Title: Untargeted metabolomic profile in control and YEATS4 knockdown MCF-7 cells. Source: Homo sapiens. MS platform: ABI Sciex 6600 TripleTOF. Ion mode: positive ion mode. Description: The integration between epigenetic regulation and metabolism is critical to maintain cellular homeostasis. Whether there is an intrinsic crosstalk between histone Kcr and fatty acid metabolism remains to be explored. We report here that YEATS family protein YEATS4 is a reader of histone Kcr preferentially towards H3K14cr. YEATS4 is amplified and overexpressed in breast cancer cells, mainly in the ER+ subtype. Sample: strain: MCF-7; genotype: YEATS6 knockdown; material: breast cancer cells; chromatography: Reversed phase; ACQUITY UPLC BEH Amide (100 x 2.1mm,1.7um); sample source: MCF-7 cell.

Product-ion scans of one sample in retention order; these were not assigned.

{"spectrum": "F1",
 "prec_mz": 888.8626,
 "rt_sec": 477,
 "msms": {"387.164": 100}}

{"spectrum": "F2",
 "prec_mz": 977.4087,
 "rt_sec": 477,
 "msms": {"888.828": 100, "889.163": 51, "889.499": 8, "528.213": 2}}

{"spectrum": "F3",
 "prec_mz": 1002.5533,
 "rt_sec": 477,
 "msms": {"342.028": 100, "977.446": 100, "168.072": 67, "184.085": 67, "464.810": 67, "889.155": 67, "889.499": 67, "901.463": 67, "917.224": 67, "998.272": 67, "264.985": 33, "268.190": 33, "342.137": 33, "346.201": 33, "355.149": 33, "375.331": 33, "388.005": 33, "613.604": 33}}

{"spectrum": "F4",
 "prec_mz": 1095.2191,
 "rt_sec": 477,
 "msms": {"1095.217": 100, "1092.415": 17, "184.076": 13, "1002.829": 13, "1073.066": 13, "101.980": 8, "116.071": 8, "203.108": 8, "578.270": 8, "613.182": 8, "668.201": 8, "1002.375": 8, "1002.531": 8, "1002.967": 8, "1035.106": 8, "1073.255": 8, "1077.209": 8, "1092.266": 8}}

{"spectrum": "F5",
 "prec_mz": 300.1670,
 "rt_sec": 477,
 "msms": {"70.069": 100, "81.068": 100, "83.112": 100, "88.050": 100, "89.065": 100, "97.074": 100, "120.969": 100, "126.947": 100, "129.065": 100, "133.105": 100, "134.045": 100, "184.053": 100, "214.961": 100, "230.963": 100, "240.178": 100, "282.931": 100, "286.976": 100, "289.158": 100}}

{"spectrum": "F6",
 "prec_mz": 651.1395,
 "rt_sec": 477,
 "msms": {"651.135": 100, "522.082": 13, "633.130": 13, "157.137": 9, "186.083": 9, "204.088": 9, "312.068": 9, "378.040": 9, "577.156": 9, "585.291": 9, "70.062": 4, "129.073": 4, "148.926": 4, "157.830": 4, "183.156": 4, "184.076": 4, "199.092": 4, "344.032": 4}}

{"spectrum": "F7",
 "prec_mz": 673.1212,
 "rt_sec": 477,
 "msms": {"673.118": 100, "651.178": 60, "113.046": 20, "117.108": 20, "136.057": 20, "145.916": 20, "147.083": 20, "157.124": 20, "177.227": 20, "184.078": 20, "192.916": 20, "199.090": 20, "204.082": 20, "206.814": 20, "349.202": 20, "357.080": 20, "378.032": 20, "399.994": 20}}

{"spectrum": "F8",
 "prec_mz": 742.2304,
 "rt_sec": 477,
 "msms": {"613.190": 100, "742.228": 87, "72.080": 17, "484.132": 17, "724.213": 17, "102.055": 10, "355.088": 10, "538.153": 10, "44.052": 7, "70.069": 7, "84.042": 7, "86.096": 7, "101.078": 7, "129.111": 7, "176.175": 7, "200.111": 7, "240.134": 7, "252.112": 7}}

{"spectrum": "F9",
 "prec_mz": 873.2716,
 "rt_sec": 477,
 "msms": {"798.255": 100, "742.220": 80, "855.227": 80, "541.284": 60, "613.200": 60, "805.039": 60, "867.469": 60, "658.731": 40, "743.078": 40, "744.247": 40, "814.778": 40, "864.061": 40, "277.187": 20, "306.104": 20, "320.989": 20, "328.182": 20, "336.927": 20, "349.814": 20}}

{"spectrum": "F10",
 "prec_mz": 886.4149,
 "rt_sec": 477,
 "msms": {"873.311": 100, "619.603": 67, "807.785": 67, "873.464": 67, "174.059": 33, "185.092": 33, "191.113": 33, "204.082": 33, "360.133": 33, "365.210": 33, "373.969": 33, "428.249": 33, "430.139": 33, "458.698": 33, "466.916": 33, "480.829": 33, "488.570": 33, "518.261": 33}}

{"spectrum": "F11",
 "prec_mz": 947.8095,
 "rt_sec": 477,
 "msms": {"889.164": 100, "888.829": 22, "889.499": 22, "204.096": 9, "889.843": 9, "915.489": 9, "924.128": 9, "127.922": 4, "129.992": 4, "186.189": 4, "212.893": 4, "217.192": 4, "218.166": 4, "259.860": 4, "340.068": 4, "395.845": 4, "403.041": 4, "410.501": 4}}

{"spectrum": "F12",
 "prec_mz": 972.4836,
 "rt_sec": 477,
 "msms": {"889.164": 100, "889.491": 86, "963.489": 34, "664.493": 23, "888.816": 23, "889.843": 23, "932.886": 23, "963.838": 23, "184.068": 11, "188.187": 11, "269.174": 11, "273.329": 11, "274.766": 11, "276.935": 11, "292.119": 11, "396.214": 11, "454.165": 11, "571.531": 11}}

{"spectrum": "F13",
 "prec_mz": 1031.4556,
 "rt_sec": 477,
 "msms": {"1031.460": 100, "428.054": 32, "206.079": 13, "580.046": 13, "836.950": 13, "184.080": 6, "201.786": 6, "292.910": 6, "298.770": 6, "303.802": 6, "308.313": 6, "308.822": 6, "344.324": 6, "384.277": 6, "429.049": 6, "430.034": 6, "441.495": 6, "464.162": 6}}

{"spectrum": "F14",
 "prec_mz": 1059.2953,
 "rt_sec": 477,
 "msms": {"1059.309": 100, "1031.424": 8, "709.063": 5, "737.743": 5, "756.079": 5, "1031.858": 5, "1056.316": 5, "184.064": 3, "188.235": 3, "196.942": 3, "364.858": 3, "506.785": 3, "537.120": 3, "607.440": 3, "616.996": 3, "635.161": 3, "641.026": 3, "671.515": 3}}

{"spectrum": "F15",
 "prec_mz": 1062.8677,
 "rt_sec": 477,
 "msms": {"1062.862": 100, "1059.424": 87, "1059.570": 84, "1059.721": 64, "1059.872": 22, "1059.145": 12, "1059.314": 12, "785.099": 7, "184.083": 5, "398.169": 5, "402.201": 5, "635.175": 5, "1009.766": 5, "1056.329": 5, "1056.457": 5, "1057.586": 5, "1057.901": 5, "1060.023": 5}}

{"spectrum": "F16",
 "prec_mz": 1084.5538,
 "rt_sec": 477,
 "msms": {"1062.857": 100, "1062.715": 90, "1063.155": 32, "1063.027": 24, "1063.302": 19, "1059.566": 14, "1062.569": 14, "910.979": 10, "1005.488": 10, "1038.070": 10, "1052.213": 10, "1063.435": 10, "184.078": 5, "184.870": 5, "204.102": 5, "245.982": 5, "295.724": 5, "341.191": 5}}

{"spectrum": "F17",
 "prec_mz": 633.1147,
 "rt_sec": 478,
 "msms": {"184.083": 100, "42.035": 50, "44.053": 50, "178.809": 50, "190.150": 50, "271.874": 50, "286.164": 50, "287.814": 50, "294.700": 50, "308.010": 50, "353.792": 50, "422.793": 50, "465.086": 50, "478.425": 50, "509.072": 50, "516.321": 50, "528.640": 50, "595.258": 50}}

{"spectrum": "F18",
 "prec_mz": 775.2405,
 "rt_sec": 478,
 "msms": {"775.242": 100, "550.149": 69, "757.250": 52, "184.080": 35, "214.133": 35, "274.112": 35, "362.170": 35, "646.196": 35, "81.036": 17, "86.104": 17, "120.089": 17, "211.019": 17, "222.095": 17, "227.186": 17, "229.120": 17, "253.860": 17, "316.158": 17, "317.158": 17}}

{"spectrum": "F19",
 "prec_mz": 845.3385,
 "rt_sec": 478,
 "msms": {"180.095": 100, "845.351": 11, "677.219": 6, "86.102": 3, "154.193": 3, "154.972": 3, "159.082": 3, "175.082": 3, "184.062": 3, "357.205": 3, "370.176": 3, "430.200": 3, "465.675": 3, "511.536": 3, "550.149": 3, "562.813": 3, "563.803": 3, "569.296": 3}}

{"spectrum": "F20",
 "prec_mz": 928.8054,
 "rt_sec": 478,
 "msms": {"896.483": 100, "896.155": 57, "180.095": 42, "755.426": 42, "86.099": 28, "321.173": 28, "652.021": 28, "666.360": 28, "708.745": 28, "709.074": 28, "737.762": 28, "774.886": 28, "785.115": 28, "785.442": 28, "804.130": 28, "845.216": 28, "845.853": 28, "896.828": 28}}

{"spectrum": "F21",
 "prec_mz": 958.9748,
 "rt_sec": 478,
 "msms": {"958.971": 100, "929.284": 29, "815.127": 19, "896.147": 19, "896.487": 19, "184.074": 10, "226.153": 10, "275.316": 10, "327.020": 10, "449.382": 10, "451.252": 10, "554.803": 10, "561.526": 10, "572.035": 10, "635.175": 10, "685.222": 10, "706.389": 10, "728.315": 10}}

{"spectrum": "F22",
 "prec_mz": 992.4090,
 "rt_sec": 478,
 "msms": {"992.416": 100, "528.214": 35, "958.953": 9, "184.085": 6, "428.057": 6, "429.183": 6, "447.201": 6, "465.186": 6, "830.324": 6, "921.447": 6, "958.540": 6, "959.236": 6, "974.386": 6, "121.937": 3, "138.058": 3, "204.100": 3, "262.112": 3, "366.148": 3}}

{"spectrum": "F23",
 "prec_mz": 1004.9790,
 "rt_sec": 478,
 "msms": {"992.402": 100, "996.493": 38, "184.080": 25, "190.930": 25, "204.096": 25, "263.098": 25, "538.147": 25, "561.996": 25, "782.377": 25, "799.915": 25, "896.811": 25, "929.931": 25, "930.441": 25, "931.946": 25, "978.484": 25, "987.450": 25, "989.540": 25, "996.972": 25}}

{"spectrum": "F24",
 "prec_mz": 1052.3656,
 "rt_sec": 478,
 "msms": {"180.093": 100, "1052.373": 79, "873.273": 34, "184.076": 4, "813.138": 4, "923.317": 4, "1034.365": 4, "1049.384": 4}}

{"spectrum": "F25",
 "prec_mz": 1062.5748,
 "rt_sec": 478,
 "msms": {"1062.587": 100, "180.090": 4, "635.158": 4, "1052.373": 4, "184.085": 3, "204.100": 3, "465.705": 3, "659.334": 3, "801.427": 3, "843.093": 3, "873.253": 3, "944.447": 3, "946.594": 3, "1052.555": 3, "1054.225": 3, "1059.415": 3, "1059.575": 3, "1059.721": 3}}

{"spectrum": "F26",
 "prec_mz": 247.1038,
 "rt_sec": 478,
 "msms": {"136.069": 100, "148.072": 6, "119.035": 4, "202.080": 4, "56.050": 2, "57.034": 2, "67.022": 2, "83.041": 2, "84.055": 2, "116.071": 2, "149.079": 2, "174.079": 2, "188.094": 2, "190.083": 2, "201.100": 2, "230.082": 2, "247.105": 2}}

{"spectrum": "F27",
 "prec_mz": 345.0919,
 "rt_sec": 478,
 "msms": {"122.075": 100, "126.043": 19, "136.069": 19, "224.015": 14, "98.989": 10, "257.126": 10, "70.064": 5, "72.053": 5, "81.048": 5, "92.028": 5, "104.110": 5, "109.080": 5, "119.046": 5, "133.068": 5, "148.060": 5, "164.064": 5, "199.062": 5, "216.908": 5}}

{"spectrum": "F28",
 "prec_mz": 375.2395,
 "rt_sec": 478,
 "msms": {"375.239": 100, "100.080": 56, "117.105": 24, "228.178": 24, "169.100": 18, "84.081": 7, "246.196": 6, "58.066": 5, "60.082": 5, "127.093": 5, "187.114": 5, "316.166": 4, "102.061": 3, "110.060": 3, "152.075": 3, "183.118": 3, "271.144": 3, "298.155": 3}}

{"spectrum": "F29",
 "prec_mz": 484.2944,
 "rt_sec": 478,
 "msms": {"484.296": 100, "375.242": 22, "355.081": 19, "177.042": 11, "84.082": 8, "110.076": 8, "169.094": 8, "228.180": 8, "231.057": 8, "235.033": 8, "246.193": 8, "351.251": 8, "70.066": 4, "86.026": 4, "100.085": 4, "117.103": 4, "127.058": 4, "128.107": 4}}

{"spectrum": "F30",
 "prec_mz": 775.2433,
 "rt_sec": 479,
 "msms": {"484.290": 100, "775.246": 100, "484.154": 80, "550.155": 60, "739.221": 60, "757.227": 60, "184.080": 40, "223.828": 40, "274.105": 40, "190.981": 20, "197.136": 20, "230.818": 20, "280.252": 20, "286.776": 20, "317.181": 20, "331.920": 20, "355.110": 20, "364.260": 20}}

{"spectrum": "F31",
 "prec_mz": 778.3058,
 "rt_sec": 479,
 "msms": {"778.313": 100, "775.239": 38, "631.247": 31, "249.111": 15, "502.202": 15, "613.231": 15, "775.090": 15, "775.391": 15, "183.095": 8, "185.088": 8, "186.087": 8, "206.065": 8, "231.057": 8, "245.006": 8, "262.042": 8, "281.948": 8, "308.094": 8, "309.128": 8}}

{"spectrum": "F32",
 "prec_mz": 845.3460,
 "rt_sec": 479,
 "msms": {"180.095": 100, "778.305": 14, "181.102": 7, "712.386": 7, "775.074": 7, "184.085": 4, "185.080": 4, "189.910": 4, "216.126": 4, "218.009": 4, "228.142": 4, "250.108": 4, "255.717": 4, "271.957": 4, "299.900": 4, "312.356": 4, "369.701": 4, "393.840": 4}}

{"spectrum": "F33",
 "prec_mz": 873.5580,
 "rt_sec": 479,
 "msms": {"873.556": 100, "775.235": 6, "72.082": 4, "180.103": 4, "372.082": 4, "744.201": 4, "778.890": 4, "798.263": 4, "845.228": 4, "845.719": 4, "184.083": 2, "204.084": 2, "223.910": 2, "228.117": 2, "240.147": 2, "258.220": 2, "274.042": 2, "286.885": 2}}

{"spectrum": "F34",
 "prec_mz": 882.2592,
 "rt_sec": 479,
 "msms": {"755.225": 100, "873.805": 67, "873.543": 65, "484.132": 18, "550.175": 18, "635.179": 18, "669.193": 18, "812.645": 18, "873.323": 18, "184.089": 9, "217.136": 9, "227.076": 9, "245.119": 9, "399.177": 9, "430.955": 9, "446.785": 9, "487.186": 9, "526.200": 9}}

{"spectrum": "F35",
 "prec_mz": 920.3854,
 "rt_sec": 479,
 "msms": {"920.385": 100, "528.217": 41, "758.322": 41, "204.094": 27, "329.151": 27, "393.179": 27, "581.808": 27, "755.766": 27, "756.114": 27, "822.265": 27, "858.255": 27, "882.530": 27, "902.084": 27, "192.901": 14, "351.380": 14, "460.850": 14, "488.294": 14, "565.222": 14}}

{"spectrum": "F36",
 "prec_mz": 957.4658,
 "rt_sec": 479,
 "msms": {"913.419": 100, "184.085": 67, "612.303": 67, "845.437": 67, "876.911": 67, "882.355": 67, "914.430": 67, "920.385": 67, "946.106": 67, "951.795": 67, "952.137": 67, "270.148": 33, "291.111": 33, "308.104": 33, "519.237": 33, "543.264": 33, "699.437": 33, "726.007": 33}}

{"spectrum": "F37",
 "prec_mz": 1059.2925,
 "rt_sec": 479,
 "msms": {"1059.296": 100, "586.281": 25, "957.522": 25, "1056.316": 25, "184.076": 12, "233.158": 12, "238.265": 12, "297.166": 12, "322.691": 12, "332.228": 12, "348.097": 12, "540.389": 12, "550.742": 12, "555.710": 12, "606.218": 12, "635.168": 12, "801.462": 12, "801.717": 12}}

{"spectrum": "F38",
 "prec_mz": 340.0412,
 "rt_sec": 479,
 "msms": {"262.955": 100, "86.096": 28, "322.035": 27, "218.925": 10, "280.974": 10, "71.076": 8, "236.946": 8, "44.051": 5, "84.045": 5, "104.114": 5, "130.053": 5, "131.047": 5, "196.962": 5, "340.042": 5, "60.084": 3, "70.064": 3, "87.043": 3, "125.005": 3}}

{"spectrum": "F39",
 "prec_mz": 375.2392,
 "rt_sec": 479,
 "msms": {"375.242": 100, "100.078": 50, "169.101": 27, "117.106": 24, "228.185": 13, "127.088": 8, "246.191": 7, "187.114": 7, "84.082": 6, "60.081": 6, "58.065": 6, "152.075": 5, "316.161": 4, "82.067": 3, "129.108": 2, "110.064": 2, "241.128": 2, "257.119": 2}}

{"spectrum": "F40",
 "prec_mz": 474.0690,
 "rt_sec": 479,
 "msms": {"375.239": 100, "117.105": 16, "228.180": 15, "182.087": 11, "169.101": 9, "394.102": 9, "100.077": 7, "246.187": 7, "127.093": 4, "184.082": 4, "187.114": 4, "316.163": 4, "376.105": 4, "376.252": 4, "58.063": 2, "60.085": 2, "97.056": 2, "99.092": 2}}

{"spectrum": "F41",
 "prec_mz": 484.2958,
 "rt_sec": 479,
 "msms": {"484.296": 100, "351.259": 10, "130.053": 7, "231.057": 7, "235.031": 7, "355.091": 7, "97.030": 5, "131.050": 5, "177.044": 5, "206.059": 5, "209.006": 5, "369.260": 5, "409.102": 5, "49.015": 2, "84.084": 2, "85.962": 2, "112.048": 2, "146.952": 2}}

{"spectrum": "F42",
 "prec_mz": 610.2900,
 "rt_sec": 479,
 "msms": {"355.086": 100, "484.293": 44, "601.280": 35, "601.797": 35, "221.090": 26, "138.056": 18, "184.078": 18, "199.076": 18, "600.805": 18, "70.062": 9, "147.075": 9, "165.081": 9, "179.052": 9, "208.079": 9, "209.781": 9, "210.959": 9, "244.099": 9, "263.721": 9}}

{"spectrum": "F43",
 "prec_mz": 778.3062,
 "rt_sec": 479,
 "msms": {"631.247": 100, "502.192": 75, "86.099": 50, "129.108": 50, "355.089": 50, "388.149": 50, "503.355": 50, "527.219": 50, "533.329": 50, "669.335": 50, "681.207": 50, "760.313": 50, "204.094": 25, "231.096": 25, "244.103": 25, "249.124": 25, "258.121": 25, "280.103": 25}}

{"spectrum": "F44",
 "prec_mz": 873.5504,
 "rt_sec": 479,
 "msms": {"873.560": 100, "72.083": 3, "631.254": 3, "778.074": 3, "191.074": 1, "219.183": 1, "231.025": 1, "271.133": 1, "277.106": 1, "344.196": 1, "367.138": 1, "367.933": 1, "371.159": 1, "373.148": 1, "393.675": 1, "398.335": 1, "407.196": 1, "470.262": 1}}

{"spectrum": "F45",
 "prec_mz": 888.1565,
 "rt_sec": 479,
 "msms": {"712.127": 100, "873.560": 47, "873.801": 47, "308.101": 20, "632.147": 20, "45.000": 13, "184.078": 13, "583.083": 13, "601.283": 13, "826.186": 13, "874.141": 13, "179.054": 7, "206.037": 7, "211.166": 7, "213.221": 7, "217.014": 7, "320.798": 7, "322.040": 7}}

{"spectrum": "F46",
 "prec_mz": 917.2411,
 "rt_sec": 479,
 "msms": {"855.239": 100, "917.237": 63, "888.837": 50, "899.216": 38, "551.154": 19, "611.173": 19, "712.112": 19, "726.177": 19, "788.217": 19, "184.083": 10, "241.137": 10, "260.071": 10, "263.320": 10, "272.080": 10, "273.208": 10, "280.240": 10, "308.109": 10, "419.203": 10}}

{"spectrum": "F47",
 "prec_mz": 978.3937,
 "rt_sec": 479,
 "msms": {"978.391": 100, "528.207": 17, "816.335": 14, "204.092": 7, "356.122": 7, "451.195": 7, "917.259": 7, "248.094": 4, "366.142": 4, "415.167": 4, "798.307": 4, "960.381": 4, "257.135": 2, "275.930": 2, "296.883": 2, "298.172": 2, "298.935": 2, "309.220": 2}}

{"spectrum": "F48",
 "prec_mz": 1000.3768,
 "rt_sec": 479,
 "msms": {"978.396": 100, "86.098": 22, "184.828": 22, "503.257": 22, "609.309": 22, "721.930": 22, "876.998": 22, "992.066": 22, "254.983": 11, "303.880": 11, "311.148": 11, "315.309": 11, "341.056": 11, "341.781": 11, "346.803": 11, "357.402": 11, "363.335": 11, "376.427": 11}}

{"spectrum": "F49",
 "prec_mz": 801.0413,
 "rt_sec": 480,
 "msms": {"136.067": 100, "410.034": 75, "70.068": 50, "348.087": 50, "428.048": 50, "542.459": 50, "97.889": 25, "184.080": 25, "204.086": 25, "207.156": 25, "257.137": 25, "285.117": 25, "312.058": 25, "329.112": 25, "330.079": 25, "346.123": 25, "348.352": 25, "359.152": 25}}

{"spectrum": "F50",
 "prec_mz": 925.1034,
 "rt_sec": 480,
 "msms": {"728.963": 100, "800.714": 100, "922.015": 100, "922.826": 100, "257.099": 50, "286.119": 50, "356.133": 50, "377.161": 50, "380.174": 50, "433.307": 50, "463.902": 50, "480.841": 50, "553.942": 50, "563.189": 50, "590.808": 50, "619.319": 50, "631.285": 50, "652.003": 50}}

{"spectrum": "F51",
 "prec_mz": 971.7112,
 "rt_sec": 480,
 "msms": {"785.442": 100, "755.758": 93, "755.410": 91, "709.066": 83, "785.107": 74, "785.772": 61, "756.087": 60, "708.722": 52, "675.702": 52, "676.049": 44, "756.430": 41, "925.073": 39, "738.079": 38, "967.493": 37, "967.240": 35, "828.118": 34, "925.278": 34, "804.461": 34}}

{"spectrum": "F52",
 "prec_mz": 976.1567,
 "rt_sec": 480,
 "msms": {"971.672": 100, "971.541": 93, "976.163": 86, "971.791": 65, "971.918": 37, "756.083": 21, "785.426": 21, "755.430": 16, "755.762": 16, "785.115": 16, "785.761": 16, "974.298": 16, "974.535": 16, "184.083": 11, "204.090": 11, "369.438": 11, "613.186": 11, "708.759": 11}}

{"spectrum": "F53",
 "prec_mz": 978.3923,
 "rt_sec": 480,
 "msms": {"528.214": 100, "816.327": 44, "204.094": 37, "976.282": 37, "356.119": 29, "366.156": 29, "976.150": 29, "976.559": 29, "415.164": 22, "451.183": 22, "974.303": 22, "976.418": 22, "976.668": 22, "184.080": 15, "248.098": 15, "397.152": 15, "433.178": 15, "654.266": 15}}

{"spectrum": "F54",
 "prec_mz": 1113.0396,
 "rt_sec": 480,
 "msms": {"1113.056": 100, "978.382": 12, "976.409": 9, "1111.032": 9, "331.214": 6, "635.154": 6, "766.903": 6, "976.150": 6, "976.278": 6, "976.541": 6, "979.028": 6, "982.439": 6, "1015.119": 6, "1109.580": 6, "1110.849": 6, "243.063": 3, "343.209": 3, "373.694": 3}}

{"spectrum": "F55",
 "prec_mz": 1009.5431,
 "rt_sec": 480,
 "msms": {"1009.547": 100, "111.914": 10, "184.087": 10, "187.822": 10, "290.788": 10, "588.310": 10, "633.827": 10, "646.810": 10, "692.374": 10, "722.500": 10, "901.814": 10, "912.459": 10, "932.057": 10, "983.312": 10, "1006.705": 10, "539.794": 5, "540.003": 5, "540.225": 5}}

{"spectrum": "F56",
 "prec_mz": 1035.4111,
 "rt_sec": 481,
 "msms": {"184.080": 100, "103.110": 66, "204.094": 66, "223.212": 66, "261.707": 66, "590.491": 66, "599.906": 66, "666.081": 66, "831.442": 66, "873.360": 66, "937.854": 66, "980.256": 66, "1009.351": 66, "1009.726": 66, "1009.936": 66, "1010.204": 66, "1016.265": 66, "1017.426": 66}}

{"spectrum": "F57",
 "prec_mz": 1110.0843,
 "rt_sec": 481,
 "msms": {"1106.894": 100, "1106.764": 79, "1107.068": 79, "1106.609": 60, "1107.923": 60}}

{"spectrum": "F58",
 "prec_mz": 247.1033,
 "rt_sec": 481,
 "msms": {"136.066": 100, "148.067": 6, "84.048": 4, "112.042": 3, "119.037": 3, "56.050": 3, "176.061": 3, "202.084": 2}}

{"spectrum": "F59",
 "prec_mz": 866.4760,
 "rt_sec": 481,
 "msms": {"136.067": 100, "72.082": 61, "84.045": 46, "560.991": 46, "669.903": 46, "755.770": 46, "102.058": 30, "129.106": 30, "169.103": 30, "172.108": 30, "184.084": 30, "200.103": 30, "258.123": 30, "293.129": 30, "316.136": 30, "329.156": 30, "346.249": 30, "560.319": 30}}

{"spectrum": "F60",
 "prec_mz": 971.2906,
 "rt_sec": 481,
 "msms": {"785.430": 100, "755.423": 91, "785.111": 91, "755.755": 79, "971.288": 78, "708.734": 67, "709.063": 44, "675.713": 40, "731.744": 39, "966.996": 37, "676.049": 32, "756.103": 30, "785.781": 29, "709.404": 26, "969.292": 21, "732.075": 21, "652.025": 21, "761.763": 20}}

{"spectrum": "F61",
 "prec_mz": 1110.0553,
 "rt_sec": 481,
 "msms": {"1110.044": 100, "971.537": 12, "971.678": 10, "971.419": 6, "1083.196": 5, "755.419": 3, "971.792": 3, "709.067": 3, "785.765": 3, "1082.993": 3, "1083.409": 3, "675.706": 2, "971.301": 2, "1083.613": 2, "1097.215": 2, "1097.429": 2, "1106.629": 2, "1106.741": 2}}

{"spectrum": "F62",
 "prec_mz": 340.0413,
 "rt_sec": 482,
 "msms": {"262.957": 100, "86.099": 50, "322.033": 27, "280.963": 22, "236.941": 15, "218.939": 9, "340.045": 9, "71.081": 6, "184.082": 6, "260.064": 6, "56.031": 3, "60.083": 3, "84.051": 3, "93.890": 3, "104.111": 3, "131.046": 3, "136.064": 3, "147.901": 3}}

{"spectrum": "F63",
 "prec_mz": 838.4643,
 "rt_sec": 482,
 "msms": {"763.343": 100, "727.822": 35, "763.843": 35, "86.102": 21, "316.166": 21, "728.323": 21, "821.367": 21, "830.349": 21, "70.070": 14, "72.082": 14, "126.948": 14, "136.069": 14, "169.103": 14, "184.078": 14, "205.090": 14, "410.046": 14, "428.051": 14, "429.233": 14}}

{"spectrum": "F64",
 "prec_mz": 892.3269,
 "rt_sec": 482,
 "msms": {"892.323": 100, "86.102": 8, "185.829": 8, "441.773": 8, "517.286": 8, "708.281": 8, "777.252": 8, "838.472": 8, "838.802": 8, "874.832": 8, "879.185": 8, "886.464": 8, "205.104": 4, "209.842": 4, "212.084": 4, "217.229": 4, "217.758": 4, "219.112": 4}}

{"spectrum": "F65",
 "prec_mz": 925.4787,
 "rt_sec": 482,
 "msms": {"925.475": 100, "892.335": 9, "48.978": 6, "124.997": 6, "394.395": 6, "619.050": 6, "754.488": 6, "184.085": 3, "186.082": 3, "225.129": 3, "228.984": 3, "229.984": 3, "338.166": 3, "339.312": 3, "347.010": 3, "352.139": 3, "353.747": 3, "438.092": 3}}

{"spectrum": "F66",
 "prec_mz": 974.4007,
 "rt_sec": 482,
 "msms": {"180.095": 100, "925.287": 6, "184.078": 4, "734.407": 4, "756.099": 4, "925.480": 4, "925.663": 4, "949.750": 4, "972.181": 4, "87.954": 3, "280.318": 3, "677.395": 3, "755.403": 3, "826.466": 3, "917.655": 3, "925.069": 3, "929.451": 3, "933.427": 3}}

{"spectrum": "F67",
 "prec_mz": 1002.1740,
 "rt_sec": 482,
 "msms": {"974.413": 100, "974.527": 46, "974.163": 35, "974.668": 27, "900.945": 18, "974.790": 18, "180.094": 14, "901.464": 14, "916.902": 14, "954.242": 11, "957.488": 11, "957.984": 11, "958.467": 11, "958.976": 11, "959.459": 11, "998.757": 11, "998.971": 11, "1002.180": 11}}

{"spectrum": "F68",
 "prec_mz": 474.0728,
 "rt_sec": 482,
 "msms": {"394.102": 100, "182.085": 92, "376.095": 63, "240.904": 20, "309.074": 20, "97.055": 14, "140.065": 14, "184.074": 14, "241.115": 14, "241.735": 14, "244.261": 14, "245.176": 14, "250.199": 14, "262.058": 14, "433.205": 14, "129.106": 7, "152.026": 7, "163.200": 7}}

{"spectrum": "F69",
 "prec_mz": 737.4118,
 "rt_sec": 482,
 "msms": {"70.067": 100, "316.133": 75, "86.098": 50, "120.085": 50, "136.077": 50, "160.062": 50, "182.089": 50, "283.158": 50, "338.171": 50, "362.109": 50, "376.086": 50, "386.260": 50, "387.169": 50, "388.193": 50, "701.222": 50, "169.103": 25, "174.074": 25, "175.112": 25}}

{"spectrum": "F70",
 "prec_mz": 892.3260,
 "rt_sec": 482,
 "msms": {"892.335": 100, "184.082": 5, "359.898": 3, "547.788": 3, "582.883": 3, "635.151": 3, "698.415": 3, "862.488": 3, "872.908": 3, "197.134": 2, "204.091": 2, "205.084": 2, "209.059": 2, "216.807": 2, "293.967": 2, "309.146": 2, "311.922": 2, "312.677": 2}}

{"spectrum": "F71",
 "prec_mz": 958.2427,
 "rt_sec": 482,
 "msms": {"958.249": 100, "892.335": 9, "70.069": 3, "98.983": 3, "184.072": 3, "316.126": 3, "387.169": 3, "474.077": 3, "732.291": 3, "786.510": 3, "818.622": 3, "896.172": 3, "919.154": 3, "942.203": 3, "952.159": 3, "955.788": 3, "296.232": 2, "299.158": 2}}

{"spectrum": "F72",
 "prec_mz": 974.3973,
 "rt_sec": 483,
 "msms": {"180.094": 100, "958.253": 11, "972.168": 8, "972.291": 8, "949.767": 6, "184.082": 5, "916.438": 5, "949.243": 5, "950.261": 5, "958.484": 5, "958.719": 5, "972.059": 5, "156.853": 3, "181.072": 3, "215.134": 3, "352.894": 3, "486.259": 3, "709.400": 3}}

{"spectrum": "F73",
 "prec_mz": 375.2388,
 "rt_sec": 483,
 "msms": {"375.242": 100, "100.078": 99, "117.108": 29, "228.180": 25, "169.107": 23, "246.194": 13, "60.084": 10, "127.096": 10, "316.158": 10, "152.073": 8, "187.118": 8, "84.082": 5, "96.085": 5, "118.086": 5, "134.067": 5, "183.126": 5, "197.142": 5, "299.139": 5}}

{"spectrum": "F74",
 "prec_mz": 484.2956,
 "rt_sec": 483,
 "msms": {"484.293": 100, "84.082": 4, "351.256": 4, "369.263": 3, "355.089": 1, "240.184": 1, "375.245": 1, "482.785": 1}}
